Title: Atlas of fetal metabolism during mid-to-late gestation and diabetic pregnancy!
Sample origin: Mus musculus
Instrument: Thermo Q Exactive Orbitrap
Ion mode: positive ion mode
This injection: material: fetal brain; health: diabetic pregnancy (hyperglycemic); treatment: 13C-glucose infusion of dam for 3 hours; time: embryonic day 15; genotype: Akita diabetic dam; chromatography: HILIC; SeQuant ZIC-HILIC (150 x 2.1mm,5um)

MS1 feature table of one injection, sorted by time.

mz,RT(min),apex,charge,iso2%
268.1529,0.24,5.5e3,-,-
117.1384,0.29,5.0e3,-,-
224.0904,0.29,4.7e3,-,-
234.1132,0.35,6.3e3,-,-
208.0006,0.46,5.2e3,-,-
118.0904,0.46,4.8e3,-,-
342.1681,0.52,6.9e3,-,-
213.0635,0.52,4.9e3,-,-
200.1717,0.52,4.5e3,-,-
355.2861,0.52,4.3e3,-,-
234.9167,0.52,4.1e3,-,-
212.1780,0.58,2.6e4,-,-
212.0142,0.58,2.3e4,-,-
212.1357,0.58,1.7e4,-,-
171.1196,0.58,8.7e3,-,-
229.1256,0.58,5.3e3,-,-
155.1171,0.58,4.7e3,-,-
205.1426,0.58,4.6e3,-,-
423.2465,0.63,5.9e3,-,-
645.1225,0.63,4.6e3,-,-
212.1168,0.69,1.9e4,-,-
312.1424,0.74,4.3e3,-,-
327.0762,0.81,5.6e3,-,-
278.0826,0.86,5.4e3,-,-
241.1437,0.86,4.1e3,-,-
171.1196,0.92,7.7e3,-,-
421.1708,0.92,5.5e3,-,-
166.0491,0.92,4.8e3,-,-
627.1118,0.92,4.8e3,-,-
137.0243,0.92,4.6e3,-,-
195.1372,0.92,4.6e3,-,-
222.1113,0.92,4.6e3,-,-
186.9433,0.92,4.6e3,-,-
232.1896,0.92,4.5e3,-,-
400.8853,0.97,4.7e3,-,-
340.1206,0.97,4.7e3,-,-
212.0537,1.03,1.3e4,-,-
146.1169,1.03,6.1e3,-,-
211.0956,1.03,5.4e3,-,-
171.1195,1.09,8.2e3,-,-
208.9337,1.09,4.8e3,-,-
198.1481,1.09,4.3e3,-,-
317.1524,1.14,6.2e3,-,-
315.2512,1.14,5.9e3,-,-
231.1580,1.14,4.9e3,-,-
212.0646,1.26,2.0e4,-,-
91.2853,1.51,2.1e5,-,-
818.6015,1.51,2.1e5,-,-
488.3562,1.51,1.9e5,-,-
81.2813,1.51,1.9e5,-,-
86.7271,1.51,1.8e5,-,-
81.6177,1.51,1.4e5,-,-
327.3352,1.55,2.1e5,-,-
87.3990,1.55,2.1e5,-,-
135.0798,1.55,1.8e5,-,-
452.3195,1.55,1.8e5,-,-
526.4290,1.55,1.6e5,-,-
838.6248,1.60,2.1e5,-,-
199.1683,1.60,2.0e5,-,-
752.5550,1.60,1.9e5,-,-
111.0801,1.60,1.7e5,-,-
97.1001,1.60,1.2e5,-,-
254.2469,1.65,2.0e5,-,-
118.0648,1.65,1.8e5,-,-
128.1065,1.65,1.7e5,-,-
86.0592,1.65,1.7e5,-,-
299.3606,1.65,1.6e5,-,-
267.1213,1.65,1.6e5,-,-
426.3558,1.70,2.1e5,-,-
209.1527,1.70,1.9e5,-,-
163.1473,1.70,1.7e5,-,-
482.3223,1.75,2.0e5,-,-
200.1635,1.75,1.5e5,-,-
107.0701,1.75,1.2e5,-,-
240.2311,1.75,1.2e5,-,-
262.2001,1.80,1.4e5,-,-
244.2261,1.85,1.9e5,-,-
740.5183,1.90,8.5e4,-,-
290.1944,1.95,2.1e5,-,-
88.0752,1.95,2.0e5,-,-
196.0959,1.95,1.9e5,-,-
400.2423,1.95,1.3e5,-,-
230.1389,2.00,1.7e5,-,-
186.1117,2.00,1.5e5,-,-
218.1378,2.00,1.5e5,-,-
171.1008,2.00,1.4e5,-,-
200.1445,2.00,1.3e5,-,-
139.1111,2.00,1.3e5,-,-
121.1009,2.00,1.2e5,-,-
244.1534,2.00,1.2e5,-,-
157.1693,2.00,5.8e4,-,-
194.1168,2.05,1.5e5,-,-
585.5295,2.05,1.0e5,-,-
251.1015,2.05,6.8e4,-,-
260.1845,2.10,2.2e5,-,-
383.3249,2.10,1.4e5,-,-
376.3402,2.10,8.6e4,-,-
830.5640,2.10,7.1e4,-,-
391.2823,2.10,6.6e4,-,-
162.1117,2.10,5.7e4,-,-
